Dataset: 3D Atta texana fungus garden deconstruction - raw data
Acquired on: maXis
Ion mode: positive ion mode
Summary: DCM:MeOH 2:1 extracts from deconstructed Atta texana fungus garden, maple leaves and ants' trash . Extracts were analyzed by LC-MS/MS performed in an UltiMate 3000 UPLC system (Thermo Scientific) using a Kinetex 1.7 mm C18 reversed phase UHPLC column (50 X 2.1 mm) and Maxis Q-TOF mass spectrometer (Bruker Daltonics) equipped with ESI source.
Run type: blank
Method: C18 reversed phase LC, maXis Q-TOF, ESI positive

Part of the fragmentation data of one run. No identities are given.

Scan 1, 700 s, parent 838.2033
838.195 34%
433.096 10%
431.086 12%
430.102 12%
420.992 13%
417.034 12%
416.040 10%
415.040 10%
375.078 22%
374.079 9%
361.029 28%
360.024 17%
359.065 17%
359.032 15%
358.066 38%
357.069 100%
356.069 46%
355.072 77%
305.019 10%
302.056 17%
301.061 49%
300.062 54%
299.061 53%
287.004 15%
285.014 16%
283.036 10%
241.094 36%
240.096 35%
239.095 68%
227.038 21%
225.042 33%
221.087 17%
169.053 23%
168.058 11%
167.055 53%
151.040 9%

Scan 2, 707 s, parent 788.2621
313.097 1%
312.100 2%
311.100 4%
299.057 2%
295.105 1%
255.096 1%
239.077 13%
238.082 27%
237.080 100%
225.044 4%
223.064 3%
221.091 1%
181.072 2%
180.102 1%
167.054 2%

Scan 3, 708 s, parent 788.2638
312.091 2%
311.098 7%
295.101 3%
240.080 2%
239.076 10%
238.080 19%
237.080 100%
225.040 3%
223.063 2%
181.072 2%
167.054 2%

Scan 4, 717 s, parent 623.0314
623.039 100%
577.243 13%
558.013 29%
541.019 23%
540.003 76%
477.988 52%
474.010 14%
457.975 13%
455.993 16%
436.022 16%
419.206 14%
415.987 20%
413.978 35%
411.991 14%
393.974 23%
373.942 16%
354.944 13%
351.960 12%
340.348 13%
331.961 14%
281.055 12%
265.908 15%
249.986 14%
247.928 22%
204.975 24%
175.104 16%
151.152 18%
123.999 26%
123.043 17%

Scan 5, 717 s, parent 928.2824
449.090 7%
432.086 12%
431.084 19%
430.091 18%
429.086 23%
375.077 11%
374.085 16%
373.100 27%
372.099 16%
371.103 34%
362.023 11%
361.076 8%
361.027 43%
360.031 31%
359.025 24%
358.069 14%
357.068 100%
356.067 65%
355.070 71%
344.970 8%
342.991 9%
341.027 10%
304.017 9%
302.054 9%
301.060 30%
300.062 29%
299.062 30%
287.012 6%
286.007 10%
285.007 9%
239.096 10%
227.039 7%
225.043 22%
224.061 10%
223.064 25%
167.055 22%

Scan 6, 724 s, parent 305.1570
305.156 100%
303.143 8%
261.139 5%
218.101 5%
212.236 9%

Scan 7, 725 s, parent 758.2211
503.106 20%
430.098 12%
429.091 20%
417.042 4%
416.038 9%
415.036 22%
373.080 3%
361.029 7%
360.025 12%
359.028 53%
357.074 4%
356.068 3%
355.070 28%
346.969 4%
344.975 13%
341.020 11%
302.067 5%
301.057 12%
300.063 17%
299.061 100%
285.005 7%
282.051 4%
281.047 13%
268.985 3%
266.994 3%
241.091 5%
240.096 13%
239.097 37%
227.041 4%
225.043 22%
221.083 9%
207.038 4%
190.075 5%
169.052 4%
167.058 37%
147.065 4%

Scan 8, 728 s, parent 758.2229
505.100 4%
504.104 7%
503.111 20%
430.082 4%
429.088 27%
417.031 12%
416.034 13%
415.036 33%
361.027 14%
360.027 21%
359.029 69%
358.079 5%
357.065 7%
356.071 9%
355.068 29%
345.970 4%
344.979 16%
342.997 4%
341.016 7%
303.023 5%
301.058 15%
300.064 28%
299.061 100%
285.009 11%
282.051 6%
281.053 18%
241.091 5%
240.094 8%
239.094 37%
226.043 8%
225.042 31%
221.083 6%
168.055 10%
167.055 47%
149.042 15%
147.069 9%

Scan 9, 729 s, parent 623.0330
623.033 88%
558.018 28%
541.017 10%
540.007 100%
478.986 4%
477.993 38%
475.997 17%
457.993 6%
455.986 13%
416.961 3%
415.973 15%
413.979 12%
411.981 7%
393.969 19%
391.980 5%
373.960 6%
353.955 5%
351.961 14%
333.950 5%
331.953 9%
311.950 5%
309.947 4%
291.938 6%
289.943 5%
287.946 4%
274.935 4%
269.940 5%
254.925 4%
247.934 4%
204.978 4%

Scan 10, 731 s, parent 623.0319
623.034 88%
559.021 4%
558.019 38%
541.012 11%
540.009 100%
478.979 6%
477.991 38%
475.996 24%
457.993 6%
455.990 20%
415.973 19%
414.956 3%
413.977 18%
395.968 4%
393.974 18%
391.978 3%
353.958 5%
351.960 7%
333.950 4%
331.954 13%
329.962 7%
311.946 6%
309.952 3%
292.930 4%
290.926 5%
289.944 13%
287.951 5%
269.945 3%
250.915 3%
248.975 4%
247.931 4%
146.002 3%
125.993 4%

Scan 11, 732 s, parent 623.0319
623.034 97%
559.009 6%
558.019 33%
542.008 3%
541.005 9%
540.007 100%
495.999 6%
478.983 5%
477.990 35%
475.994 24%
457.984 8%
455.990 21%
416.955 4%
415.975 9%
413.973 15%
395.963 4%
393.972 20%
353.953 4%
352.950 5%
351.962 7%
349.965 3%
333.945 5%
331.953 16%
329.955 5%
311.948 4%
309.947 4%
291.941 5%
290.928 4%
289.944 8%
247.930 4%
204.973 4%

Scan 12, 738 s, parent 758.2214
505.100 4%
504.106 6%
503.107 11%
431.085 4%
430.087 6%
429.088 21%
418.992 4%
417.035 6%
416.038 10%
415.035 26%
373.081 4%
361.027 14%
360.027 19%
359.027 61%
357.065 5%
356.070 9%
355.070 27%
344.976 13%
341.018 7%
301.059 15%
300.062 27%
299.061 100%
285.008 9%
282.051 4%
281.049 13%
241.093 5%
240.096 8%
239.094 49%
226.044 5%
225.042 22%
223.064 5%
221.085 7%
168.057 7%
167.056 40%
149.045 9%
147.066 4%

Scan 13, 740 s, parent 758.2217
505.112 3%
504.107 3%
503.108 8%
431.084 5%
430.091 7%
429.089 15%
419.000 3%
417.033 7%
416.039 10%
415.036 23%
373.076 3%
361.027 11%
360.030 14%
359.029 53%
357.067 6%
356.069 8%
355.070 24%
345.976 3%
344.977 8%
341.016 5%
301.060 15%
300.063 25%
299.062 100%
285.009 7%
281.051 13%
241.093 4%
240.096 10%
239.095 43%
226.043 3%
225.043 30%
223.064 5%
221.086 5%
168.055 6%
167.055 39%
149.045 8%
147.065 4%

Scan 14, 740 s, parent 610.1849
489.056 4%
420.992 6%
419.993 13%
418.995 18%
415.044 10%
400.989 4%
373.082 5%
358.072 5%
357.062 10%
356.067 29%
355.070 100%
344.976 10%
305.016 7%
304.019 4%
303.019 28%
301.064 7%
300.066 12%
299.062 71%
287.006 13%
286.011 17%
285.012 38%
281.051 19%
269.000 8%
266.995 17%
243.101 4%
241.096 13%
240.092 17%
239.094 97%
225.037 12%
221.085 5%
169.057 4%
168.053 6%
167.055 41%
165.082 4%
149.044 8%
144.072 4%

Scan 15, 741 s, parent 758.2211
505.111 3%
504.111 6%
503.108 8%
431.086 5%
430.089 6%
429.088 16%
417.033 8%
416.036 9%
415.036 21%
373.081 3%
361.026 9%
360.029 15%
359.029 51%
357.069 5%
356.072 11%
355.070 26%
345.979 3%
344.977 12%
341.019 6%
301.060 14%
300.062 29%
299.061 100%
285.010 9%
283.049 3%
282.053 3%
281.052 13%
241.093 5%
240.096 9%
239.095 49%
227.039 3%
226.042 5%
225.043 32%
221.084 5%
168.054 5%
167.055 41%
149.045 9%

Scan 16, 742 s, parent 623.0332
623.033 87%
602.027 3%
559.018 4%
558.018 32%
541.013 10%
540.006 100%
495.998 4%
478.989 4%
477.990 43%
475.993 21%
457.985 7%
455.986 24%
415.974 15%
414.966 3%
413.976 15%
395.969 6%
393.969 25%
373.967 5%
354.940 4%
353.955 6%
351.959 8%
333.950 3%
331.954 16%
329.956 6%
291.941 6%
290.927 4%
289.942 10%
287.948 7%
269.939 7%
247.935 5%
204.975 3%
125.991 4%

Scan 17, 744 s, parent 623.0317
623.031 88%
558.018 26%
541.008 12%
540.006 100%
478.988 5%
477.988 41%
475.993 27%
457.984 4%
456.989 4%
455.988 18%
415.972 11%
413.975 9%
393.970 26%
373.968 3%
353.956 5%
351.959 7%
349.961 4%
333.950 4%
331.954 9%
329.957 5%
309.950 4%
292.925 3%
291.938 4%
290.926 3%
289.942 5%
287.949 3%

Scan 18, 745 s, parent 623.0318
623.033 93%
559.020 4%
558.017 33%
541.007 15%
540.005 100%
478.995 4%
477.989 38%
475.993 26%
457.986 8%
455.988 18%
415.971 15%
413.976 15%
411.980 3%
395.966 4%
393.968 21%
373.962 4%
353.953 4%
351.961 11%
331.955 12%
329.958 4%
311.946 4%
292.924 4%
291.941 7%
290.926 5%
289.944 6%
269.937 4%

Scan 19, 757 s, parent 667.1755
624.028 2%
623.034 12%
622.028 100%
558.032 2%
540.009 7%
478.968 1%
477.989 5%
475.002 2%
431.095 2%
429.082 4%
418.995 3%
361.031 3%
360.028 7%
359.028 21%
357.068 3%
356.069 2%
355.073 4%
354.935 1%
344.973 1%
342.995 2%
341.017 4%
331.962 2%
303.017 2%
300.070 2%
299.060 6%
286.009 1%
285.013 4%
269.979 1%
240.095 2%
239.095 8%
226.043 3%
225.043 9%
223.065 2%
221.085 3%
167.055 7%
165.074 1%

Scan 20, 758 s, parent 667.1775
624.026 1%
623.032 13%
622.030 100%
565.869 2%
558.012 2%
539.998 5%
477.984 4%
455.984 2%
429.090 4%
413.977 2%
393.974 1%
361.027 5%
360.028 5%
359.029 27%
357.075 1%
356.072 2%
355.069 6%
343.017 1%
341.019 3%
331.960 1%
303.023 4%
301.059 2%
300.062 2%
299.065 5%
289.941 1%
285.012 8%
266.999 2%
254.888 1%
241.096 2%
240.099 2%
239.092 13%
227.038 4%
226.046 3%
225.040 12%
221.082 2%
167.055 8%

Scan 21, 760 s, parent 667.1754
624.036 2%
623.031 17%
622.029 100%
602.035 2%
558.017 3%
540.005 10%
477.990 2%
476.006 2%
455.977 2%
418.996 3%
393.978 2%
361.030 4%
360.032 9%
359.027 24%
357.081 1%
357.058 1%
355.073 8%
344.993 2%
342.997 6%
342.028 2%
341.018 6%
300.064 2%
299.065 6%
287.004 2%
285.011 6%
268.983 2%
248.907 2%
243.089 1%
240.091 1%
239.098 11%
226.042 3%
225.043 11%
206.972 2%
168.056 3%
167.056 13%
149.046 2%

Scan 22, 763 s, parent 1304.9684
1304.973 33%
1082.490 5%
961.926 4%
931.131 5%
927.970 5%
725.006 6%
724.967 5%
712.962 5%
711.956 13%
705.991 5%
703.958 52%
702.968 21%
701.962 100%
685.969 10%
685.927 5%
684.952 5%
683.940 6%
623.028 5%
622.227 4%
622.035 13%
608.151 5%
415.926 4%
309.937 5%
305.903 4%
289.932 5%
107.087 4%

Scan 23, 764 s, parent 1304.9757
1304.977 27%
1279.211 5%
1128.685 5%
1028.079 6%
923.876 5%
909.616 7%
844.580 5%
833.438 5%
827.138 5%
726.984 9%
725.982 6%
711.973 9%
705.989 9%
704.950 7%
703.958 64%
702.976 16%
701.964 100%
685.958 9%
684.955 5%
683.956 28%
622.022 16%
581.456 6%
541.000 5%
455.046 7%
328.905 6%
302.086 6%
279.957 6%
244.913 5%
175.975 6%

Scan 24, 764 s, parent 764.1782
764.173 83%
739.958 36%
721.962 37%
695.978 49%
677.956 45%
622.021 16%
602.021 35%
431.090 29%
420.989 16%
418.036 16%
417.036 28%
416.033 21%
415.033 21%
363.033 17%
362.028 37%
361.026 36%
360.028 47%
359.030 54%
357.070 27%
356.071 24%
355.065 16%
344.022 14%
305.018 15%
303.059 21%
302.058 16%
301.063 86%
300.060 54%
299.062 100%
283.054 14%
241.089 30%
240.097 27%
239.095 51%
226.045 22%
225.042 68%
168.056 24%
167.054 59%

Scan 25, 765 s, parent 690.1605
690.153 100%
650.002 19%
622.035 34%
602.024 71%
541.006 16%
540.008 52%
520.008 23%
478.018 15%
455.996 25%
433.086 21%
432.091 42%
431.081 41%
430.084 22%
421.987 17%
363.020 36%
362.027 43%
361.027 81%
360.029 36%
359.030 69%
358.069 32%
357.066 26%
356.072 42%
355.068 34%
301.060 35%
299.065 45%
286.015 19%
283.037 17%
241.093 50%
240.098 72%
239.093 40%
227.042 33%
226.046 16%
225.055 24%
223.083 16%
168.055 19%
167.054 72%

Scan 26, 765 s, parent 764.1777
764.176 100%
739.967 27%
721.955 29%
695.971 33%
677.958 40%
602.019 37%
540.026 15%
505.109 18%
431.088 40%
429.084 17%
417.033 26%
416.041 15%
415.035 15%
362.028 14%
361.030 64%
360.033 31%
359.029 55%
358.067 14%
357.069 37%
356.066 14%
355.065 14%
346.974 21%
344.975 15%
302.059 20%
301.061 69%
300.064 58%
299.063 84%
241.094 55%
240.097 39%
239.097 53%
226.044 13%
225.041 28%
221.086 17%
169.052 34%
168.056 32%
167.056 59%

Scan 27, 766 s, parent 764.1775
764.184 100%
739.963 18%
721.956 35%
718.995 21%
696.982 18%
695.966 47%
677.959 60%
602.015 47%
540.007 27%
506.105 24%
432.082 19%
431.083 38%
429.086 19%
418.038 37%
417.042 25%
416.041 17%
362.030 36%
361.023 82%
360.030 33%
359.031 60%
358.065 23%
357.066 50%
356.069 22%
346.974 29%
345.980 27%
303.057 22%
301.060 100%
300.063 82%
299.062 83%
241.097 18%
240.097 44%
239.096 67%
225.043 58%
169.051 52%
168.054 44%
167.057 83%

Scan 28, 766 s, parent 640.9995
622.081 17%
602.019 100%
596.080 19%
582.021 21%
562.395 18%
550.844 16%
538.939 16%
537.195 16%
535.417 18%
530.868 25%
521.406 23%
520.008 28%
519.621 16%
512.034 19%
510.106 18%
497.837 17%
489.110 16%
467.161 20%
463.673 23%
459.911 17%
450.692 21%
367.021 16%
266.906 30%
232.919 21%
214.921 16%
168.948 19%
167.051 17%
140.919 16%
137.988 19%
115.041 23%

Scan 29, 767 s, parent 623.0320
623.031 90%
559.022 4%
558.016 35%
541.009 12%
540.006 100%
478.987 5%
477.988 36%
475.993 26%
457.981 6%
455.988 21%
415.972 13%
413.976 16%
395.966 5%
393.970 23%
391.974 3%
373.961 4%
353.954 5%
352.942 4%
351.959 9%
333.949 4%
331.953 12%
329.956 4%
311.947 3%
291.939 4%
290.927 4%
289.943 8%
287.947 4%
269.937 4%
247.931 3%
125.991 3%

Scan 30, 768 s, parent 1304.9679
1304.969 27%
1216.576 8%
1192.375 7%
1192.000 7%
965.990 9%
965.832 5%
929.617 9%
878.365 6%
873.151 7%
862.912 5%
856.390 10%
841.850 7%
789.127 8%
727.009 5%
725.961 10%
724.990 10%
713.973 11%
711.931 12%
704.973 7%
703.963 63%
703.030 8%
702.964 15%
701.957 100%
697.022 6%
685.958 9%
684.955 10%
683.980 15%
683.951 11%
623.021 6%
622.032 35%
466.080 6%
463.108 5%
